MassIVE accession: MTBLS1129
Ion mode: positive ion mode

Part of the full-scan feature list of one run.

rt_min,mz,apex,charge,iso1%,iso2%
7.58,269.227,2.7e5,1,16,-
7.58,361.169,2.1e5,1,20,35
7.58,305.566,1.5e5,-,-,-
7.58,221.154,1.2e5,1,13,-
7.58,306.572,5.4e4,-,-,-
7.60,480.346,2.1e5,1,19,7
7.60,368.424,6.7e4,1,24,3
7.60,715.394,6.4e5,1,37,-
7.65,331.265,9.8e5,1,17,1
7.66,375.228,1.8e5,1,18,2
7.68,245.227,4.6e5,1,14,-
7.68,264.241,2.5e5,-,-,-
7.68,760.585,2.3e5,1,36,7
7.68,786.598,1.1e5,1,34,-
7.68,263.403,8.7e4,-,-,-
7.68,725.554,8.1e4,1,37,-
7.68,281.247,7.6e4,-,-,-
7.69,337.168,2.4e5,1,17,33
7.69,780.552,6.5e4,1,38,-
7.69,782.565,7.7e5,1,34,7
7.69,808.582,3.1e5,1,38,16
7.69,325.212,9.5e4,1,16,-
7.69,828.547,6.6e4,1,42,-
7.69,802.534,6.5e4,1,35,-
7.70,756.551,6.8e4,1,32,-
7.70,469.231,5.3e4,1,18,-
7.73,313.276,1.8e5,1,16,-
7.74,623.315,5.2e4,1,24,-
7.78,510.356,6.0e4,1,24,-
7.79,282.222,2.6e5,1,17,2
7.79,574.387,6.1e4,1,24,-
7.80,552.401,1.3e5,1,24,4
7.82,339.291,1.8e5,1,16,-
7.82,357.300,9.8e4,1,19,-
7.82,265.253,7.9e4,1,15,-
7.82,536.370,9.8e4,-,-,-
7.82,379.283,8.4e4,1,18,2
7.84,307.264,3.1e5,1,16,2
7.84,363.182,7.8e4,1,21,37
7.84,578.415,5.2e4,1,28,-
7.87,198.185,7.5e4,-,-,-
7.87,559.131,5.0e4,1,46,32
7.91,139.990,1.1e5,-,-,-
7.97,494.361,2.2e6,1,21,-
7.97,516.344,7.0e5,1,18,-
7.97,538.324,1.1e5,1,18,-
7.97,494.586,1.0e5,1,15,-
8.01,520.378,5.8e5,1,21,-
8.01,542.358,2.1e5,1,21,-
8.01,333.280,1.1e5,1,18,2
8.02,406.328,1.8e5,1,19,2
8.02,496.374,1.6e5,1,21,-
8.02,518.358,8.7e4,1,20,-
8.02,338.342,9.3e4,1,20,-
8.04,538.424,1.0e5,1,23,-
8.08,560.405,7.1e4,-,-,-
8.12,546.390,6.9e4,1,26,6
8.13,586.421,7.8e4,1,28,14
8.13,675.545,6.8e4,1,34,-
8.13,568.374,5.7e4,1,31,-
8.14,782.565,1.5e6,1,35,6
8.14,697.524,5.4e5,1,32,6
8.14,808.582,5.2e5,1,37,12
8.14,804.549,4.7e5,1,36,22
8.14,828.550,4.1e5,1,38,18
8.14,778.535,3.7e5,1,35,26
8.14,752.521,2.1e5,1,33,9
8.14,756.551,1.5e5,1,34,-
8.14,725.554,7.0e4,-,-,-
8.14,854.565,6.9e4,1,43,16
8.14,493.315,5.6e4,-,-,-
8.14,449.286,5.5e4,1,24,-
8.14,265.253,5.4e4,1,18,-
8.14,461.265,2.3e5,1,17,-
8.14,723.539,2.0e5,1,37,-
8.14,495.246,1.5e5,1,18,-
8.14,802.535,1.1e5,1,34,-
8.14,832.578,7.3e4,1,35,-
8.14,726.504,6.8e4,-,-,-
8.15,483.248,4.6e5,1,15,3
8.15,473.264,8.2e4,1,19,3
8.24,196.171,2.2e5,-,-,-
8.51,279.093,5.3e4,-,-,-
8.59,413.266,8.2e5,1,17,2
8.59,391.284,6.8e4,1,22,12
8.75,338.342,1.7e5,1,17,2
9.50,279.094,5.4e4,1,21,-
9.54,553.388,1.6e5,1,27,7
9.54,531.405,9.6e4,1,30,8
10.50,369.352,7.6e4,1,4,-
10.58,144.984,2.2e6,-,-,-
10.58,103.956,1.2e6,1,1,43
10.58,146.982,9.0e5,1,3,-
10.58,449.285,8.2e4,1,22,3
10.58,145.984,6.6e4,-,-,-
10.58,413.266,6.0e4,1,23,-
10.58,124.088,4.9e5,-,-,-
10.58,493.313,9.6e4,1,23,4
10.58,537.338,9.4e4,1,24,-
10.58,463.218,8.7e4,1,19,-
10.58,581.364,7.5e4,1,26,-
10.58,405.260,6.4e4,1,20,-
10.59,725.554,5.4e5,1,36,-
10.59,848.540,3.5e5,1,36,-
10.59,850.552,2.6e5,1,31,7
10.59,876.563,1.2e5,1,37,22
10.59,822.528,1.1e5,1,32,-
10.59,874.552,1.1e5,1,35,-
10.59,349.184,6.7e4,1,12,-
10.59,230.141,6.2e4,-,-,-
10.59,824.545,5.5e4,-,-,-
10.59,900.564,5.0e4,1,37,-
10.60,780.551,2.4e6,1,34,-
10.60,782.565,2.0e6,1,28,-
10.60,806.564,8.6e5,1,34,-
10.60,808.579,8.4e5,1,36,-
10.60,754.536,3.7e5,1,32,26
10.60,832.578,3.4e5,1,36,25
10.60,768.579,2.2e5,1,29,21
10.60,804.548,2.2e5,1,37,-
10.60,796.521,1.0e5,1,32,-
10.60,766.567,8.1e4,-,-,-
10.60,830.560,7.0e4,1,31,-
10.60,780.832,6.8e4,-,-,-
10.60,790.563,6.6e4,1,60,-
10.60,282.907,6.3e4,-,-,-
10.60,782.849,5.0e4,-,-,-
10.60,758.567,3.3e6,1,37,-
10.60,760.580,1.9e6,1,29,5
10.60,784.581,1.5e6,1,30,-
10.60,786.597,1.0e6,1,34,15
10.60,703.572,6.3e5,1,34,8
10.60,732.552,5.8e5,1,33,20
10.60,810.596,5.6e5,1,35,15
10.60,214.918,3.7e5,1,3,-
10.60,746.594,2.5e5,1,37,12
10.60,758.847,1.0e5,-,-,-
10.60,239.966,6.4e4,-,-,-
10.60,706.537,6.4e4,1,36,-
10.60,344.876,5.5e4,-,-,-
10.60,750.540,5.5e4,1,43,70
10.61,398.764,3.2e5,2,43,-
10.61,478.330,2.7e5,1,23,5
10.61,371.264,1.9e5,2,45,-
10.61,411.773,1.2e5,2,52,-
10.61,744.574,1.2e5,-,-,-
10.61,504.344,1.1e5,1,20,-
10.61,412.778,1.1e5,2,50,-
10.61,772.614,8.6e4,1,45,51
10.61,385.754,8.2e4,2,38,-
10.61,319.195,7.1e4,-,-,-
10.61,424.777,6.2e4,2,49,-
10.61,724.518,6.0e4,-,-,-
10.61,184.073,5.5e4,-,-,-
10.61,139.989,3.1e5,1,5,37
10.61,399.768,1.8e5,2,42,-
10.61,98.962,5.5e4,-,-,-
10.62,137.987,8.2e4,1,14,-
10.63,96.962,5.6e4,-,-,-
10.64,124.086,6.5e4,-,-,-
10.64,142.978,5.3e4,-,-,-
10.66,128.951,2.2e5,1,3,-
10.67,158.962,9.2e4,-,-,-
10.70,125.987,2.5e5,-,-,-
10.70,97.992,7.7e4,-,-,-
10.71,130.967,3.4e5,1,3,-
10.89,113.964,4.2e5,-,-,-
10.89,154.991,8.0e4,-,-,-
11.00,141.960,3.1e5,-,-,-
11.00,214.917,1.0e6,-,-,-
11.00,84.959,8.8e5,-,-,-
11.00,298.042,8.2e4,-,-,-
11.00,279.093,6.1e4,1,18,-
11.50,214.917,1.1e6,-,-,-
11.50,84.959,1.0e6,-,-,-
11.50,474.836,2.3e5,-,-,-
11.50,298.042,1.2e5,1,13,-
11.50,232.928,1.1e5,-,-,-
11.50,279.093,6.7e4,-,-,-
